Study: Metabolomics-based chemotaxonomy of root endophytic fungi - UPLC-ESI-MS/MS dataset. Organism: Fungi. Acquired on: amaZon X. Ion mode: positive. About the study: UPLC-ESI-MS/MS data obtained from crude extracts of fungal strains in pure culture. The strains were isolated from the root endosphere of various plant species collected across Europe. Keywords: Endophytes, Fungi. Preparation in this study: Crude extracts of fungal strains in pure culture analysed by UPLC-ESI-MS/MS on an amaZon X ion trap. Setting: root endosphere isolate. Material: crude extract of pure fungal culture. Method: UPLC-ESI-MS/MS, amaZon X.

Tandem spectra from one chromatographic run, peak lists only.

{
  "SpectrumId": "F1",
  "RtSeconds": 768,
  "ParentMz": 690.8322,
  "m_z": [233.177, 296.333, 336.153, 337.100, 350.172, 351.196, 367.296, 368.154, 377.281, 421.410, 463.113, 549.410, 550.538, 561.187, 563.232, 564.263, 577.270, 578.255, 579.223, 649.041, 655.349, 671.323, 671.499, 672.391, 673.419, 674.575, 688.392, 689.129],
  "I": [9, 100, 38, 17, 59, 25, 9, 12, 18, 8, 16, 26, 11, 9, 78, 27, 39, 21, 10, 10, 13, 16, 10, 24, 25, 55, 10, 9]
}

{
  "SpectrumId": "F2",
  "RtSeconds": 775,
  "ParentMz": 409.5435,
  "m_z": [147.154, 171.109, 211.153, 213.109, 223.194, 225.141, 237.085, 247.192, 249.175, 265.157, 266.040, 267.169, 280.257, 282.121, 283.191, 284.128, 285.165, 303.218, 305.153, 307.139, 321.143, 325.177, 362.177, 363.291, 390.282, 391.252, 392.296, 393.285],
  "I": [9, 27, 10, 22, 15, 11, 14, 10, 50, 58, 9, 77, 10, 12, 14, 15, 16, 15, 11, 20, 52, 17, 13, 15, 18, 100, 22, 14]
}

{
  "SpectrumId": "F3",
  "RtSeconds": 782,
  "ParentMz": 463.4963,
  "m_z": [187.085, 194.052, 213.116, 255.115, 289.115, 294.189, 296.296, 297.140, 308.912, 322.317, 344.263, 354.435, 355.220, 356.247, 366.337, 407.072, 419.196, 421.182, 427.360, 437.144, 439.158, 444.349, 445.262, 446.411, 447.427, 452.261, 453.815, 453.968],
  "I": [4, 4, 6, 4, 4, 4, 20, 3, 4, 4, 5, 4, 100, 30, 5, 4, 7, 5, 5, 8, 4, 8, 25, 44, 19, 3, 10, 3]
}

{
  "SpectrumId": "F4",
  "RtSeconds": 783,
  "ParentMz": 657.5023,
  "m_z": [259.193, 283.272, 301.233, 339.255, 351.398, 352.366, 366.293, 366.723, 367.224, 368.451, 375.148, 376.122, 431.710, 459.195, 463.264, 511.429, 569.362, 611.899, 613.159, 624.647, 626.192, 635.529, 638.438, 639.325, 640.258, 640.582, 641.962, 649.210],
  "I": [6, 7, 6, 9, 5, 6, 85, 9, 17, 5, 100, 28, 5, 13, 10, 5, 11, 10, 9, 6, 7, 16, 25, 21, 25, 10, 6, 6]
}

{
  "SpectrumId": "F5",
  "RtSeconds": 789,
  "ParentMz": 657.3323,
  "m_z": [296.297, 319.306, 366.333, 367.307, 375.188, 376.219, 396.394, 459.142, 529.059, 531.479, 569.385, 610.267, 620.479, 621.454, 627.325, 633.670, 634.821, 635.604, 637.407, 638.144, 638.437, 638.599, 639.083, 639.382, 640.030, 640.314, 641.306, 655.398],
  "I": [8, 11, 100, 26, 24, 10, 10, 12, 5, 5, 9, 7, 8, 15, 7, 8, 6, 8, 8, 13, 35, 8, 14, 23, 5, 42, 12, 13]
}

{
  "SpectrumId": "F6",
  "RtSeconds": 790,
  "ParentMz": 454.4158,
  "m_z": [212.207, 240.200, 296.319, 297.272, 312.387, 322.324, 324.292, 325.293, 350.426, 354.300, 364.318, 380.306, 381.461, 382.308, 382.408, 383.277, 396.383, 397.350, 413.223, 422.460, 423.188, 424.245, 434.262, 435.154, 435.425, 436.300, 438.351, 452.499],
  "I": [2, 2, 30, 5, 3, 2, 100, 20, 6, 4, 2, 2, 2, 10, 2, 2, 16, 5, 2, 2, 1, 2, 2, 2, 1, 5, 1, 3]
}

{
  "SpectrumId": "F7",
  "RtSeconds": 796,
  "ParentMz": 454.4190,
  "m_z": [212.228, 258.101, 296.308, 297.242, 310.364, 312.303, 324.334, 325.297, 326.341, 338.253, 350.369, 351.349, 354.333, 355.323, 364.362, 366.369, 380.385, 382.373, 383.346, 384.390, 396.376, 397.383, 409.320, 413.151, 423.289, 436.378, 437.260, 452.519],
  "I": [1, 2, 11, 2, 1, 2, 100, 22, 3, 2, 7, 3, 2, 2, 1, 1, 1, 13, 3, 2, 20, 7, 1, 3, 1, 2, 3, 3]
}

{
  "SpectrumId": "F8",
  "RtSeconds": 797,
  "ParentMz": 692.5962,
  "m_z": [296.330, 297.305, 353.327, 366.354, 368.317, 396.435, 397.358, 409.335, 422.484, 434.366, 549.211, 564.261, 578.193, 582.209, 611.401, 635.462, 646.114, 646.586, 668.867, 672.228, 673.132, 673.518, 674.600, 675.220, 675.611, 676.361, 683.974, 690.321],
  "I": [100, 19, 2, 2, 2, 4, 4, 1, 1, 1, 1, 2, 2, 1, 2, 1, 1, 2, 1, 2, 2, 2, 17, 2, 11, 1, 2, 34]
}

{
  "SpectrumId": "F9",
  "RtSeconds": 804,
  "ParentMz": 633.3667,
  "m_z": [499.199, 500.114, 595.369, 601.206, 602.177, 603.184, 613.261, 631.401],
  "I": [6, 1, 2, 100, 34, 10, 2, 7]
}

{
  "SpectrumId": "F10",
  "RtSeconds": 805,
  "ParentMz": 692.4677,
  "m_z": [283.299, 296.302, 297.316, 377.254, 396.306, 397.318, 446.147, 503.205, 505.209, 511.414, 512.200, 513.213, 513.822, 514.187, 549.234, 563.219, 564.176, 578.266, 644.991, 663.255, 672.421, 673.276, 674.338, 674.567, 675.192, 675.611, 690.295, 690.481],
  "I": [3, 100, 19, 2, 5, 2, 2, 3, 3, 4, 5, 2, 3, 3, 3, 2, 2, 3, 2, 3, 4, 3, 7, 12, 5, 10, 28, 8]
}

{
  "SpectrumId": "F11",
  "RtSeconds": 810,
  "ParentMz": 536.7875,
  "m_z": [183.147, 219.129, 257.300, 262.294, 264.318, 274.221, 280.241, 281.305, 282.261, 292.272, 293.280, 297.229, 310.244, 311.255, 352.329, 431.349, 453.428, 471.477, 472.449, 473.304, 489.475, 497.061, 500.500, 517.215, 518.485, 519.523, 520.455, 521.158],
  "I": [2, 5, 4, 4, 4, 3, 22, 4, 5, 28, 7, 4, 100, 27, 9, 4, 10, 26, 14, 3, 2, 3, 3, 4, 17, 11, 4, 7]
}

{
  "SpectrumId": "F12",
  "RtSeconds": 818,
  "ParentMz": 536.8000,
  "m_z": [264.233, 280.250, 282.257, 284.213, 292.273, 295.052, 298.356, 310.243, 311.227, 352.332, 391.208, 453.403, 464.445, 471.409, 472.469, 477.395, 488.434, 493.410, 517.085, 517.497, 518.109, 518.484, 519.416, 520.487, 521.323, 528.685, 529.221, 535.291],
  "I": [20, 28, 15, 11, 28, 9, 10, 100, 26, 9, 10, 12, 10, 28, 14, 13, 8, 9, 10, 14, 8, 24, 22, 21, 12, 9, 12, 9]
}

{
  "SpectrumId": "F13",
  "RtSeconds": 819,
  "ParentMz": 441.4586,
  "m_z": [145.101, 147.058, 161.150, 175.159, 187.164, 189.096, 191.132, 197.102, 215.199, 217.124, 227.208, 229.103, 231.195, 233.145, 235.185, 243.156, 247.245, 259.183, 271.188, 275.079, 283.160, 285.216, 287.216, 397.133, 421.283, 422.355, 423.302, 424.344],
  "I": [22, 34, 39, 37, 38, 25, 33, 20, 42, 21, 29, 28, 20, 76, 29, 24, 21, 27, 22, 25, 21, 41, 24, 20, 100, 65, 80, 51]
}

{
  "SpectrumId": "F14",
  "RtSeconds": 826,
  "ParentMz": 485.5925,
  "m_z": [189.136, 228.202, 235.893, 256.197, 305.158, 315.115, 330.171, 341.036, 343.059, 384.263, 412.238, 421.056, 427.151, 438.358, 438.970, 439.366, 439.916, 440.263, 441.340, 443.145, 455.296, 463.445, 464.712, 466.402, 467.341, 468.257, 468.544, 469.303],
  "I": [17, 21, 17, 22, 27, 17, 25, 17, 19, 33, 19, 16, 22, 22, 29, 43, 17, 18, 91, 24, 17, 20, 19, 100, 78, 58, 18, 31]
}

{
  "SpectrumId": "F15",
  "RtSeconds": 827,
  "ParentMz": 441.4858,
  "m_z": [191.178, 201.082, 239.097, 261.084, 283.121, 284.174, 287.179, 309.285, 314.164, 329.226, 338.306, 340.131, 369.156, 381.336, 385.174, 395.219, 395.733, 400.226, 406.368, 408.243, 409.291, 411.305, 422.310, 422.777, 423.304, 424.365, 425.249, 432.430],
  "I": [11, 14, 10, 16, 16, 16, 11, 13, 14, 13, 32, 17, 12, 12, 15, 20, 22, 11, 12, 10, 17, 27, 87, 12, 100, 75, 13, 14]
}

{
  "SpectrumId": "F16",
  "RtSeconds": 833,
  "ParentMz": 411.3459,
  "m_z": [159.205, 190.163, 201.036, 244.303, 267.151, 283.101, 284.164, 285.141, 286.175, 287.102, 288.160, 292.012, 296.313, 322.210, 323.201, 325.176, 340.225, 351.239, 353.265, 354.291, 355.271, 382.302, 390.807, 392.327, 393.328, 394.284, 395.350, 401.422],
  "I": [7, 11, 7, 7, 10, 14, 22, 38, 28, 25, 12, 10, 6, 9, 7, 7, 13, 12, 100, 19, 7, 7, 8, 51, 88, 20, 8, 6]
}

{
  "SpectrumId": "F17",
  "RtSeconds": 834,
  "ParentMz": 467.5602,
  "m_z": [239.092, 269.057, 283.125, 284.043, 296.321, 299.264, 311.035, 313.151, 324.320, 325.276, 326.313, 327.107, 338.306, 351.279, 367.370, 380.380, 407.231, 409.314, 420.386, 427.125, 438.954, 448.214, 448.452, 449.373, 449.524, 450.316, 451.305, 459.148],
  "I": [40, 16, 26, 15, 41, 25, 33, 29, 100, 20, 22, 16, 18, 20, 19, 26, 27, 15, 16, 33, 19, 23, 23, 37, 18, 24, 51, 22]
}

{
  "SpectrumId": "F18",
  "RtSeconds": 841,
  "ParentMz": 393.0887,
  "m_z": [112.921, 113.150, 149.029, 150.014, 167.019, 167.975, 207.063, 234.123, 247.187, 249.227, 251.117, 259.723, 260.178, 260.713, 261.086, 263.148, 264.087, 267.139, 269.179, 278.241, 279.100, 280.059, 281.134, 302.190, 307.181, 375.262, 376.155, 376.376],
  "I": [6, 8, 100, 14, 33, 2, 2, 2, 2, 3, 2, 8, 16, 18, 13, 5, 3, 14, 2, 2, 40, 13, 29, 3, 2, 33, 3, 2]
}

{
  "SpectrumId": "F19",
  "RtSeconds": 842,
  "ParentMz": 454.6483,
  "m_z": [240.237, 254.225, 278.254, 279.337, 294.312, 322.333, 323.357, 324.340, 325.344, 326.364, 350.398, 351.431, 352.408, 366.340, 368.356, 369.396, 381.384, 382.417, 383.389, 396.358, 397.367, 398.357, 410.289, 436.287, 437.249, 438.347, 440.023, 452.493],
  "I": [2, 1, 2, 1, 2, 5, 3, 100, 22, 2, 14, 4, 2, 1, 1, 2, 2, 16, 5, 51, 15, 3, 2, 2, 2, 2, 2, 2]
}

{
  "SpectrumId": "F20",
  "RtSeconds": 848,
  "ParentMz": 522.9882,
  "m_z": [252.116, 269.261, 270.293, 271.312, 284.275, 296.262, 298.317, 298.993, 375.219, 386.241, 452.397, 480.242, 489.085, 492.960, 495.009, 499.565, 501.248, 503.340, 506.494],
  "I": [2, 2, 100, 17, 1, 4, 94, 1, 2, 1, 1, 1, 1, 2, 2, 3, 1, 2, 1]
}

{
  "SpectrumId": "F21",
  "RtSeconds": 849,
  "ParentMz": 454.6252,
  "m_z": [184.182, 237.165, 240.136, 252.147, 253.261, 254.259, 268.299, 278.229, 280.293, 296.256, 322.295, 324.326, 325.302, 326.384, 350.391, 351.426, 381.371, 382.360, 383.433, 396.378, 397.363, 407.264, 409.235, 436.351, 437.229, 437.444, 452.398],
  "I": [2, 2, 2, 1, 1, 3, 1, 1, 1, 1, 4, 100, 22, 4, 13, 3, 2, 18, 3, 59, 14, 1, 2, 3, 2, 1, 1]
}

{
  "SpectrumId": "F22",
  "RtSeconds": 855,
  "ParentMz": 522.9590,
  "m_z": [210.928, 255.124, 270.278, 271.273, 283.168, 296.352, 297.301, 298.325, 351.322, 378.457, 412.297, 424.364, 453.351, 465.366, 476.948, 477.741, 478.177, 479.307, 481.137, 485.867, 503.311, 503.527, 504.376, 505.400, 506.285, 507.267, 512.241, 519.773],
  "I": [5, 17, 58, 4, 6, 16, 17, 100, 6, 5, 5, 9, 4, 4, 6, 10, 4, 4, 8, 4, 7, 4, 17, 7, 6, 6, 4, 4]
}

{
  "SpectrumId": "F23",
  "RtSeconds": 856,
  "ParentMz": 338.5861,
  "m_z": [111.088, 114.122, 121.097, 123.144, 125.101, 135.139, 149.147, 156.100, 163.143, 177.186, 179.229, 181.115, 191.207, 193.176, 207.218, 219.162, 221.191, 226.282, 233.130, 240.201, 247.274, 254.288, 268.216, 282.291, 303.262, 304.324, 321.304, 322.318],
  "I": [6, 4, 6, 6, 5, 10, 11, 5, 12, 7, 4, 4, 10, 5, 5, 7, 5, 4, 6, 7, 4, 6, 4, 4, 89, 18, 100, 14]
}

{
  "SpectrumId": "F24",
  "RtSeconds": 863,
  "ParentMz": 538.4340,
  "m_z": [204.085, 216.047, 228.171, 230.086, 244.057, 246.117, 256.192, 259.250, 276.294, 284.308, 292.265, 304.206, 327.125, 450.283, 451.309, 462.316, 463.295, 464.324, 477.436, 480.299, 481.266, 482.286, 490.390, 491.283, 508.299, 520.339, 521.420, 536.716],
  "I": [43, 11, 10, 9, 8, 10, 10, 13, 14, 11, 8, 8, 10, 57, 16, 100, 28, 14, 8, 95, 36, 8, 16, 10, 18, 26, 12, 32]
}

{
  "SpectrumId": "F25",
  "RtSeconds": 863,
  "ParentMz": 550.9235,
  "m_z": [292.253, 298.322, 299.309, 300.372, 326.375],
  "I": [1, 100, 24, 2, 1]
}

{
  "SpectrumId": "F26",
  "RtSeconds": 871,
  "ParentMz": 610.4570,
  "m_z": [239.123, 267.017, 268.937, 269.928, 270.991, 284.915, 285.961, 286.918, 296.260, 298.996, 324.222, 355.010, 356.027, 357.007, 371.012, 372.015, 414.949, 417.014, 488.949, 569.178, 576.822, 590.607, 591.582, 592.549, 593.275],
  "I": [1, 1, 14, 4, 1, 6, 2, 2, 2, 1, 1, 100, 31, 16, 1, 1, 1, 2, 2, 1, 1, 6, 5, 1, 1]
}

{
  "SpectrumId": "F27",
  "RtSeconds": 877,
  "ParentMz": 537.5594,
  "m_z": [155.174, 197.060, 198.124, 213.060, 255.121, 256.107, 271.273, 275.259, 296.229, 297.236, 298.339, 299.269, 327.139, 342.202, 435.222, 449.293, 467.355, 468.359, 476.350, 478.487, 490.360, 490.842, 491.375, 492.402, 518.531, 520.420, 521.324, 535.313],
  "I": [1, 12, 2, 9, 100, 14, 2, 1, 2, 3, 2, 2, 1, 1, 2, 1, 6, 5, 2, 2, 2, 2, 9, 5, 2, 5, 1, 1]
}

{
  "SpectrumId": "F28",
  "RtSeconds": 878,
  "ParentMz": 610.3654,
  "m_z": [268.947, 269.890, 270.936, 284.289, 284.980, 285.935, 286.952, 296.289, 355.008, 356.000, 357.011, 371.122, 414.942, 491.347, 492.275, 511.206, 562.601, 564.447, 590.652, 591.182, 591.509, 592.171, 592.452, 593.246, 594.170, 608.302, 608.544, 610.363],
  "I": [10, 2, 2, 2, 6, 3, 2, 7, 100, 30, 19, 3, 3, 2, 1, 2, 2, 1, 6, 2, 5, 1, 4, 3, 2, 3, 2, 2]
}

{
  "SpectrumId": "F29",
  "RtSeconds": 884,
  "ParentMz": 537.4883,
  "m_z": [197.100, 197.980, 213.097, 255.130, 256.092, 257.160, 284.196, 296.355, 321.114, 324.219, 344.307, 456.960, 464.165, 467.349, 468.328, 469.376, 476.206, 478.378, 480.229, 491.343, 497.333, 506.372, 507.392, 518.309, 518.501, 519.351, 520.421, 535.380],
  "I": [14, 2, 6, 100, 18, 2, 1, 2, 2, 1, 1, 2, 1, 45, 44, 6, 1, 2, 2, 5, 2, 1, 2, 3, 3, 6, 5, 4]
}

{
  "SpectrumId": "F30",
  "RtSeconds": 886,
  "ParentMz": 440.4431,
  "m_z": [154.080, 185.040, 240.152, 255.204, 296.353, 315.055, 324.316, 325.299, 336.358, 338.273, 339.265, 352.403, 354.289, 366.327, 367.332, 368.275, 380.405, 382.320, 383.323, 392.302, 393.173, 394.365, 396.375, 407.257, 420.504, 421.287, 422.292, 423.336],
  "I": [3, 3, 3, 3, 10, 3, 100, 27, 12, 5, 2, 2, 4, 7, 5, 3, 3, 20, 8, 5, 3, 3, 5, 2, 3, 7, 14, 12]
}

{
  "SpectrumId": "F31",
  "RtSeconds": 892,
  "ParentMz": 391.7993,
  "m_z": [149.029, 161.149, 170.968, 173.076, 174.144, 199.099, 209.017, 211.070, 213.116, 223.178, 225.091, 231.291, 237.133, 239.159, 251.116, 265.136, 266.130, 267.113, 268.150, 279.137, 280.084, 289.130, 307.139, 321.143, 335.204, 373.276, 375.237, 377.294],
  "I": [14, 8, 6, 44, 6, 6, 6, 9, 6, 9, 9, 5, 13, 5, 8, 100, 77, 48, 27, 8, 5, 6, 11, 10, 10, 6, 5, 9]
}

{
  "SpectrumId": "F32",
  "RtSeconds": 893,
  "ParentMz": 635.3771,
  "m_z": [243.121, 283.192, 377.258, 417.270, 461.280, 465.265, 485.264, 521.239, 523.252, 575.346, 576.356, 578.290, 579.266, 580.231, 589.070, 592.365, 595.371, 605.299, 615.191, 615.494, 616.401, 617.394, 618.436, 620.330, 621.384, 622.309, 629.464, 633.384],
  "I": [33, 8, 8, 8, 7, 8, 9, 8, 10, 22, 10, 47, 47, 11, 7, 7, 15, 8, 10, 10, 14, 25, 31, 96, 19, 14, 7, 100]
}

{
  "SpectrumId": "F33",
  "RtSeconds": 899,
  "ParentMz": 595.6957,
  "m_z": [197.048, 213.072, 255.136, 256.156, 271.103, 272.109, 273.203, 312.179, 313.167, 314.180, 537.415],
  "I": [1, 3, 24, 3, 14, 2, 1, 1, 100, 17, 1]
}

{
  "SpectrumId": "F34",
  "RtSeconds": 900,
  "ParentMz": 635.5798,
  "m_z": [243.121, 353.253, 355.116, 395.332, 469.220, 491.554, 516.298, 521.209, 523.190, 551.174, 563.385, 564.374, 575.305, 577.428, 578.280, 579.256, 580.292, 589.492, 595.419, 598.404, 615.447, 616.405, 617.380, 618.429, 619.289, 620.303, 621.334, 633.320],
  "I": [22, 17, 30, 14, 14, 17, 14, 17, 14, 13, 17, 14, 21, 19, 64, 49, 17, 13, 17, 13, 25, 27, 65, 41, 16, 100, 60, 75]
}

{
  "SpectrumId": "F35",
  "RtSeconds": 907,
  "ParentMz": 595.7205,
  "m_z": [213.125, 229.057, 243.124, 255.135, 256.135, 271.127, 272.238, 310.361, 313.161, 314.142, 316.209, 358.147, 377.303, 409.054, 467.296, 528.446, 535.440, 546.429, 551.426, 560.178, 577.240, 578.628],
  "I": [3, 1, 1, 27, 5, 17, 1, 2, 100, 13, 1, 1, 1, 1, 2, 1, 1, 1, 1, 1, 1, 2]
}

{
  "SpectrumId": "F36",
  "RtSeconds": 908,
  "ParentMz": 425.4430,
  "m_z": [145.072, 173.105, 187.169, 227.197, 239.193, 241.171, 251.163, 253.098, 267.183, 269.206, 270.153, 281.200, 283.187, 299.160, 301.184, 302.149, 311.227, 323.203, 353.226, 355.277, 365.307, 375.285, 393.296, 394.296, 397.336, 407.294, 408.283, 409.267],
  "I": [3, 9, 4, 3, 3, 4, 6, 3, 4, 19, 4, 7, 4, 9, 100, 18, 4, 5, 7, 4, 5, 5, 23, 4, 3, 31, 10, 6]
}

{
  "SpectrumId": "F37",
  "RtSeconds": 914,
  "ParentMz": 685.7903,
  "m_z": [230.265, 299.991, 430.084, 484.328, 493.278, 515.336, 527.252, 528.428, 559.303, 598.199, 639.929, 640.241, 640.380, 641.351, 664.707, 665.462, 666.368, 668.413, 669.319, 674.020, 679.411, 679.924, 680.360, 681.438, 681.980, 682.479, 682.706, 683.419],
  "I": [14, 23, 20, 11, 13, 49, 15, 14, 11, 22, 22, 100, 27, 34, 12, 13, 20, 26, 16, 21, 14, 22, 37, 17, 53, 12, 16, 70]
}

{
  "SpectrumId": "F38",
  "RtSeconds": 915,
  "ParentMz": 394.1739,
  "m_z": [171.128, 173.143, 199.136, 209.145, 211.158, 213.195, 215.122, 223.087, 225.129, 229.168, 241.175, 249.148, 251.179, 252.176, 253.150, 265.233, 267.212, 268.169, 269.148, 270.132, 283.172, 291.128, 297.224, 309.228, 323.233, 335.241, 336.275, 375.297],
  "I": [3, 2, 9, 2, 10, 4, 2, 3, 2, 2, 3, 3, 9, 2, 3, 5, 24, 100, 35, 5, 4, 4, 4, 9, 4, 16, 3, 4]
}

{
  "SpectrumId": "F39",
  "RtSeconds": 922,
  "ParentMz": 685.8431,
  "m_z": [196.053, 310.240, 356.959, 430.078, 531.178, 531.524, 599.239, 627.491, 640.206, 641.459, 657.179, 668.397, 674.649, 684.209],
  "I": [26, 15, 20, 4, 23, 40, 5, 45, 100, 12, 18, 57, 55, 28]
}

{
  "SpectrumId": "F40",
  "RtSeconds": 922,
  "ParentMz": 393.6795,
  "m_z": [147.155, 171.105, 172.975, 185.115, 195.152, 199.071, 211.140, 213.106, 225.123, 227.059, 235.153, 249.214, 251.163, 252.112, 253.181, 265.179, 267.163, 268.157, 269.163, 270.173, 291.153, 297.258, 305.259, 309.148, 323.116, 335.279, 336.194, 375.312],
  "I": [2, 3, 2, 2, 2, 12, 6, 3, 7, 5, 2, 2, 8, 2, 3, 3, 15, 100, 31, 3, 4, 2, 3, 7, 3, 13, 4, 5]
}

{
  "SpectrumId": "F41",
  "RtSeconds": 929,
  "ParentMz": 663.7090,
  "m_z": [336.226, 495.233, 496.268, 497.256, 549.272, 550.328, 551.265, 552.238, 553.270, 607.289, 607.722, 608.248, 609.047, 609.268],
  "I": [2, 16, 5, 1, 4, 4, 69, 27, 5, 100, 1, 41, 1, 4]
}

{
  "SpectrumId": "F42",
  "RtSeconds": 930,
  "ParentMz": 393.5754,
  "m_z": [171.064, 195.047, 199.074, 211.157, 213.087, 223.131, 225.139, 227.068, 239.119, 241.112, 249.114, 251.211, 253.136, 265.194, 267.167, 268.175, 269.160, 270.180, 283.180, 291.175, 309.135, 323.211, 324.178, 335.217, 336.173, 375.323, 376.238, 376.949],
  "I": [3, 4, 7, 7, 3, 2, 3, 2, 2, 3, 3, 7, 4, 2, 22, 100, 31, 7, 3, 2, 4, 4, 2, 14, 3, 6, 3, 2]
}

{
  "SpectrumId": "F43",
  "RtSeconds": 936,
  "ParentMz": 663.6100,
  "m_z": [236.094, 297.260, 336.161, 337.143, 340.368, 354.170, 449.228, 450.251, 489.310, 495.279, 496.302, 497.140, 543.434, 549.281, 550.283, 551.285, 552.257, 553.294, 607.281, 607.775, 608.267, 609.326, 619.355, 643.446, 661.523],
  "I": [1, 1, 10, 4, 3, 3, 5, 3, 1, 15, 6, 1, 1, 20, 10, 66, 29, 2, 100, 1, 37, 6, 1, 1, 3]
}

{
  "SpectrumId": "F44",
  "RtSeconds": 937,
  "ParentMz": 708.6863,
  "m_z": [296.331, 323.301, 338.379, 339.367, 429.259, 551.304, 607.324, 608.331, 639.489, 640.496, 641.462, 663.402, 664.337, 664.842, 689.241, 689.441, 689.947, 690.347, 703.405, 704.414, 705.379, 706.381],
  "I": [1, 4, 14, 4, 3, 2, 27, 9, 4, 3, 2, 100, 49, 1, 3, 1, 1, 3, 2, 2, 1, 2]
}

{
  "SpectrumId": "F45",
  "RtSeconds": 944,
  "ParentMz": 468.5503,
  "m_z": [283.154, 296.328, 322.267, 324.344, 325.375, 326.224, 328.691, 338.281, 339.373, 349.073, 350.359, 351.365, 352.386, 353.245, 355.050, 368.356, 369.382, 396.372, 397.353, 398.319, 410.253, 423.354, 437.342, 449.242, 450.346, 450.804, 451.270, 452.089],
  "I": [12, 3, 4, 54, 10, 4, 4, 7, 6, 3, 17, 4, 6, 2, 2, 5, 2, 100, 34, 3, 4, 3, 5, 3, 4, 3, 8, 3]
}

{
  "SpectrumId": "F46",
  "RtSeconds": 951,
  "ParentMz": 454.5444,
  "m_z": [240.190, 322.349, 324.315, 325.330, 326.246, 338.302, 350.364, 354.296, 355.334, 364.319, 366.408, 380.375, 382.333, 383.347, 384.322, 396.338, 397.330, 398.393, 436.380, 452.443],
  "I": [1, 1, 100, 24, 2, 1, 2, 4, 1, 2, 1, 2, 12, 4, 1, 11, 3, 1, 2, 1]
}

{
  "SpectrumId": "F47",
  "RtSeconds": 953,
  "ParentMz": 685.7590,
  "m_z": [196.222, 249.145, 329.132, 337.213, 349.197, 371.259, 407.241, 429.046, 430.045, 445.174, 527.140, 529.053, 575.413, 585.424, 612.087, 617.406, 627.404, 639.931, 640.285, 641.318, 660.837, 666.308, 667.368, 667.772, 668.298, 668.907, 669.331, 683.289],
  "I": [7, 3, 4, 7, 4, 8, 3, 7, 4, 3, 5, 3, 4, 4, 5, 17, 3, 8, 100, 29, 4, 3, 3, 4, 25, 4, 8, 6]
}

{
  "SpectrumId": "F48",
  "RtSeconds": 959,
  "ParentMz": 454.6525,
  "m_z": [226.145, 296.313, 322.328, 324.303, 325.272, 326.328, 350.382, 351.390, 354.366, 364.256, 366.312, 381.350, 382.359, 383.425, 396.334, 397.355, 436.482],
  "I": [1, 1, 2, 100, 17, 3, 3, 2, 4, 2, 1, 1, 15, 3, 12, 6, 1]
}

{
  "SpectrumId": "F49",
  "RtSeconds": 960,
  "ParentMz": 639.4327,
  "m_z": [196.113, 274.335, 295.263, 297.122, 303.163, 324.366, 337.211, 359.272, 375.303, 399.116, 426.306, 437.286, 445.022, 510.446, 553.137, 554.142, 571.320, 577.384, 578.439, 583.209, 593.376, 595.299, 597.227, 605.360, 620.586, 621.360, 622.602, 637.450],
  "I": [12, 10, 8, 8, 10, 8, 12, 29, 13, 10, 11, 8, 19, 11, 20, 14, 12, 15, 22, 8, 8, 16, 11, 10, 19, 13, 9, 100]
}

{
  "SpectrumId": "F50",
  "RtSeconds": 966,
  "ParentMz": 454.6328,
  "m_z": [226.198, 240.176, 268.264, 324.327, 325.311, 326.317, 339.331, 350.416, 351.254, 354.328, 366.327, 380.361, 381.376, 382.330, 383.407, 396.346, 397.366, 437.382],
  "I": [1, 1, 1, 100, 23, 2, 2, 5, 1, 3, 1, 3, 4, 8, 3, 13, 4, 2]
}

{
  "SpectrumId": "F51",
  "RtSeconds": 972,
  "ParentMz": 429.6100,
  "m_z": [123.147, 189.014, 261.059, 309.320, 310.276, 311.332, 312.123, 312.325, 314.331, 329.213, 336.209, 345.055, 345.929, 350.679, 360.178, 362.757, 367.249, 371.111, 383.123, 383.291, 386.193, 387.161, 392.359, 400.388, 401.410, 410.249, 411.208, 411.960],
  "I": [6, 8, 26, 50, 21, 100, 5, 10, 5, 16, 5, 5, 6, 5, 5, 8, 6, 8, 10, 5, 5, 13, 7, 85, 28, 20, 18, 8]
}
